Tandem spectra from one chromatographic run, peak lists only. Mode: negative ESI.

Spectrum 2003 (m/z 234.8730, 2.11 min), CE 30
234.8733 (100), 77.4640 (20), 72.6952 (19), 184.0310 (19)

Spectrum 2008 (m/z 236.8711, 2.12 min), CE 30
236.8717 (100), 80.6378 (28), 88.0409 (25), 61.8069 (24), 100.2450 (24), 137.6031 (23), 87.6461 (21)

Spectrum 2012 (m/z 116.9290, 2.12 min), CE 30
116.9290 (100), 99.9259 (2), 73.0297 (1)

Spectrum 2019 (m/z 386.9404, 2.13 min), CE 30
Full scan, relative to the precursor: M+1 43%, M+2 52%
158.9796 (100), 382.4731 (49), 319.2728 (46), 378.2331 (46)

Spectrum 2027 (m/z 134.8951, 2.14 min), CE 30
134.8950 (100), 53.0279 (7), 58.5476 (6), 56.7616 (5)

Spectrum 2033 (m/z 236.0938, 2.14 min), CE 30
88.0408 (100), 181.2342 (40), 119.7743 (40), 60.5831 (39)

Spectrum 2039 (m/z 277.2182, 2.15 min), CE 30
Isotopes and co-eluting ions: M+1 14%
277.2188 (100), 56.7535 (41), 83.1922 (35), 246.5873 (35), 268.0735 (32), 50.6001 (30)

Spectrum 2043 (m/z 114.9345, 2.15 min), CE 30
114.9347 (100), 102.9895 (23), 90.5997 (10)

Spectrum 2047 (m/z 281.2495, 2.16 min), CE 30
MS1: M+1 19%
281.2479 (100), 67.5322 (17), 140.4861 (17), 114.7072 (17), 62.1427 (16), 222.8665 (16), 68.7174 (15)

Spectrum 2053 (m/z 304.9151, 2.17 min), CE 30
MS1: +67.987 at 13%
174.9570 (100), 111.8546 (57), 82.2695 (55), 83.8663 (55), 81.6063 (55), 102.2356 (52), 72.3195 (52), 68.1392 (51)

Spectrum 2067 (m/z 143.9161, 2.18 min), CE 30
99.9262 (100), 143.9166 (28), 51.0748 (6)

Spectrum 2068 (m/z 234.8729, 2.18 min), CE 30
234.8725 (100), 196.4410 (20), 149.0511 (19), 52.1335 (18)

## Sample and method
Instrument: Thermo Orbitrap Exploris 120
Material: sterilized milk culture
Treatment: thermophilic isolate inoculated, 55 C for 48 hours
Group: thermophile
Strain: isolate FR1
Method: negative ion mode
Sample: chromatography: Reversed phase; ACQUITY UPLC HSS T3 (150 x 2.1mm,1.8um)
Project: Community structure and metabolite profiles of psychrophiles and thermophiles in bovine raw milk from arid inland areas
